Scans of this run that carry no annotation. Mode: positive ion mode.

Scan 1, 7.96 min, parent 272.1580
93.071:8 113.137:11 135.084:10 152.126:7 159.070:9 199.155:5 202.138:5 230.120:9 230.143:12 232.129:6 236.884:6 255.067:5 257.143:7 270.231:5 270.284:100 270.323:6

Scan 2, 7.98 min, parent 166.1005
75.109:5 85.037:2 108.042:4 119.062:2 122.092:3 123.094:5 124.090:59 125.074:5 125.086:8 126.069:3 166.101:100

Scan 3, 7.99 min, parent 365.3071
90.978:5 113.062:7 123.048:5 133.103:4 137.058:3 184.891:6 226.960:4 227.950:4 229.073:4 229.105:5 251.095:5 277.148:3 304.170:3 306.149:3 331.753:4 336.895:3 338.143:4 363.181:5 365.304:100

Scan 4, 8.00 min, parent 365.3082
81.074:5 87.977:3 90.979:3 125.136:2 134.091:4 137.062:3 140.960:2 151.089:3 165.089:4 169.028:3 170.077:3 173.988:2 179.066:2 184.895:3 185.933:3 186.888:3 190.894:3 211.134:3 226.945:3 227.959:3 233.035:2 243.212:2 252.881:3 277.149:3 291.107:4 293.184:2 307.164:3 309.137:3 309.175:3 322.198:3 352.145:3 357.812:3 363.181:4 363.263:6 365.309:100

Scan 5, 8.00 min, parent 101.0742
100.063:7 100.113:7 101.037:6 101.072:100 101.117:5

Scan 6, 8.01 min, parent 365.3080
80.948:13 98.983:22 107.088:20 152.011:17 158.969:30 168.043:25 169.014:17 173.078:22 203.147:18 226.950:28 227.950:29 233.079:20 237.116:18 239.092:18 264.273:14 308.122:12 349.091:12 350.138:15 363.193:12 363.246:11 365.308:100

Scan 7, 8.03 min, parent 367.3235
80.948:3 95.087:3 103.936:3 123.085:7 136.973:4 145.105:3 167.067:4 184.072:3 202.131:5 211.060:3 218.016:2 237.096:2 243.096:3 267.157:2 275.168:5 281.147:3 286.836:2 309.123:4 311.147:2 335.096:4 365.142:35 365.205:4 367.323:100

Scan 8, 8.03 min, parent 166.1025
83.061:4 84.045:4 85.050:3 107.056:6 108.067:4 110.060:4 120.981:5 124.038:4 124.088:91 125.072:16 125.092:9 126.076:3 148.091:6 149.076:8 166.099:100

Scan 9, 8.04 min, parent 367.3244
129.075:2 186.889:2 219.024:3 237.092:3 241.251:2 291.120:2 307.238:4 310.180:3 356.787:3 364.173:2 365.143:26 365.201:14 367.322:100

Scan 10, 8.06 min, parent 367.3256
101.098:5 123.045:14 125.038:4 136.100:4 145.015:7 161.137:6 163.004:6 163.154:7 177.099:8 183.047:4 183.098:4 184.896:7 213.980:6 232.903:7 240.747:9 251.967:6 262.975:5 272.913:5 297.206:7 307.158:6 323.144:6 350.268:7 365.143:56 367.326:100

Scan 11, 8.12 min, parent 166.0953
123.091:4 124.089:100 125.091:6 138.106:3 148.092:4

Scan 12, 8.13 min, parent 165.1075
81.043:4 82.068:6 107.062:8 122.075:7 124.057:5 124.089:100 125.087:22 148.090:7 165.111:30

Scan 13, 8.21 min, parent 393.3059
80.950:5 82.943:3 89.062:5 114.136:7 120.991:3 139.140:4 140.066:5 149.025:83 151.096:5 167.007:5 167.039:17 168.043:14 175.997:5 190.046:3 193.079:5 195.122:3 195.147:5 207.018:4 226.953:3 228.128:4 269.002:5 279.164:4 281.182:3 289.853:4 326.950:4 327.318:4 347.224:4 349.292:3 355.812:4 377.327:4 381.740:4 383.245:5 391.203:6 391.294:3 391.330:4 393.303:100

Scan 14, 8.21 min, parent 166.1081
83.059:20 84.045:5 85.049:4 99.056:5 124.090:100 125.083:6 126.089:4 147.093:5 148.091:26 150.071:5

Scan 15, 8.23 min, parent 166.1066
124.090:100 125.085:8 148.092:3 149.072:4

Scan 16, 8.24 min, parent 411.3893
99.123:7 101.062:8 109.067:6 109.102:100 123.043:11 123.083:5 127.114:24 128.117:7 134.987:9 140.073:7 152.010:7 156.130:6 165.999:5 174.991:6 203.061:7 206.901:5 207.124:5 220.095:6 263.869:6 267.272:15 272.975:5 276.879:6 292.019:5 292.172:6 323.148:5 326.350:5 343.226:5 350.220:8 365.105:5 371.169:7 373.180:5 393.383:13 395.321:6 409.216:14 409.323:10 409.343:10

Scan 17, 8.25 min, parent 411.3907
84.092:7 90.974:7 101.072:4 108.984:4 109.070:7 109.103:100 110.108:12 127.114:16 137.064:8 183.009:6 198.867:5 200.864:6 211.209:5 219.011:7 248.974:7 254.146:9 267.268:8 268.277:7 282.286:6 302.829:4 319.178:4 332.333:5 335.205:6 339.044:7 345.235:10 358.955:4 393.375:8 394.384:4 409.219:7 409.285:5 411.391:16

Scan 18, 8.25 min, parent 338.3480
79.054:5 81.069:6 83.087:9 85.068:5 86.065:3 86.098:3 97.903:3 109.106:3 111.082:4 111.119:3 114.089:3 126.132:3 135.118:11 137.123:4 139.144:4 142.126:5 156.141:7 167.182:3 181.158:8 185.077:5 198.191:3 199.217:4 205.198:3 226.229:4 228.157:3 231.206:4 240.234:3 246.907:3 255.080:3 255.264:4 278.184:3 304.171:3 321.324:13 334.845:3 336.218:4 338.348:100

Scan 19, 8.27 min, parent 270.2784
85.103:31 115.021:41 148.008:28 148.083:47 151.110:31 171.117:25 211.058:21 213.120:30 230.143:100

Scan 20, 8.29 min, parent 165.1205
84.045:7 84.057:8 107.060:7 124.090:100 125.085:16 134.960:6 137.111:6 138.130:6 148.089:31 149.096:5

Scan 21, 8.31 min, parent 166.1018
81.038:3 83.064:2 84.046:3 107.057:6 121.106:4 123.095:3 124.088:66 125.072:5 126.098:3 128.964:4 148.089:6 149.035:2 149.074:5 150.070:2 166.101:100

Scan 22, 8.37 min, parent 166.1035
107.057:5 123.095:4 124.090:100 125.073:16 148.090:5 150.079:5 166.101:71

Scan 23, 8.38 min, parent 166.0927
81.999:3 84.045:5 107.063:4 124.089:100 125.073:4 125.089:11 148.087:12

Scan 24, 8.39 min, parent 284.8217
84.082:47 97.068:53 97.103:78 125.095:97 126.929:58 139.006:64 149.092:72 185.103:89 201.117:53 211.991:56 216.930:64 219.178:100 225.866:83 226.103:69 234.163:44 257.214:50 261.897:53 265.250:72 283.156:67

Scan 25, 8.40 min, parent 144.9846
85.041:5 104.046:12 121.969:100 131.963:10 144.985:39

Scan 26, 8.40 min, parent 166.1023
124.068:4 124.090:100 125.075:11 129.014:3 150.084:3 151.020:4 166.103:70

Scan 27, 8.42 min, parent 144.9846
85.042:6 104.046:11 116.978:3 121.969:100 123.966:6 131.965:11 144.984:38

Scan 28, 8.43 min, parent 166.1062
82.071:6 84.046:7 107.063:5 122.092:4 124.090:100 125.076:13 148.091:14 149.078:4

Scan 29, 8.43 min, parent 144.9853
85.041:9 104.046:10 121.969:100 123.966:3 129.040:8 131.965:3 144.987:33

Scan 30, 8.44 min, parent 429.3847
90.978:8 98.962:5 109.104:12 147.020:4 149.139:6 152.006:6 161.104:7 163.152:4 168.043:4 169.036:4 175.121:5 176.196:5 181.048:6 188.157:5 197.136:6 207.109:4 211.045:4 211.155:5 226.959:11 231.053:4 258.890:5 275.299:4 280.852:4 282.835:5 293.845:7 322.797:8 385.198:4 393.362:5 410.708:5 426.363:5 427.122:6 427.162:4 427.232:5 427.266:6 427.314:65 429.384:100

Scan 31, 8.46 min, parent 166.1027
81.047:4 83.061:3 85.042:3 110.069:2 124.089:53 125.090:4 137.061:2 139.093:2 148.091:5 149.073:3 166.101:100

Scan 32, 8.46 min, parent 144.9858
85.040:3 86.042:4 87.038:3 103.079:3 104.047:9 117.981:4 118.969:3 121.946:3 121.968:100 122.969:4 131.964:13 144.985:26

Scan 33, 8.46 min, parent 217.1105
80.950:22 83.088:10 134.058:7 140.083:8 147.095:6 160.086:5 173.117:8 217.109:100

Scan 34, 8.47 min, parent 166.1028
81.047:3 84.051:11 85.048:4 124.090:93 125.084:12 148.084:3 148.110:3 166.101:100

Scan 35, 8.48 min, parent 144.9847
103.951:3 104.046:3 117.984:3 121.935:3 121.969:100 122.971:10 123.980:5 131.963:15 144.985:37

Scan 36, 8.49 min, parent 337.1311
80.950:79 88.079:61 107.082:76 116.077:73 152.006:55 169.039:76 172.090:85 200.862:64 208.133:48 211.037:88 215.106:100 238.100:64 256.254:82 263.151:70 282.286:64 321.265:61 333.941:52 335.187:73

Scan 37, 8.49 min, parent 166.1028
84.045:9 124.087:100 125.073:3 125.096:4 148.088:8 149.071:4 150.062:4 166.101:88

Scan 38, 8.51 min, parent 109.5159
84.059:71 88.001:65 97.011:100 105.884:37 106.016:65 106.028:76

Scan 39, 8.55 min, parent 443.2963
87.043:11 90.063:14 144.992:12 162.900:17 183.046:12 206.896:17 251.107:11 257.043:10 264.017:11 267.125:11 275.981:17 295.190:11 297.124:14 301.182:12 311.058:30 326.930:10 353.812:27 361.281:14 377.158:17 397.293:10 403.191:12 435.471:13 441.204:11 441.230:14 441.300:100

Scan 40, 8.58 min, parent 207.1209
83.061:12 107.059:8 124.083:13 125.073:8 125.086:11 142.059:8 147.052:8 148.088:26 149.048:8 149.069:7 150.065:33 165.112:80 166.099:9 174.079:7 191.079:10 194.949:5 207.123:100

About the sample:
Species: Homo sapiens
MS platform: impact
Preparation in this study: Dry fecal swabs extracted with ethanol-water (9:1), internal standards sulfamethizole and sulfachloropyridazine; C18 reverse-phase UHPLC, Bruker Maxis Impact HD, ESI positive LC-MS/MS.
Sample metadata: material: feces; method: C18 reverse phase, ESI positive, Maxis Impact HD; clinical group: healthy; time: day 12; extract: ethanol-water (9:1)
Title: Malawi Legume Study
Keywords: Stool, metabolomics
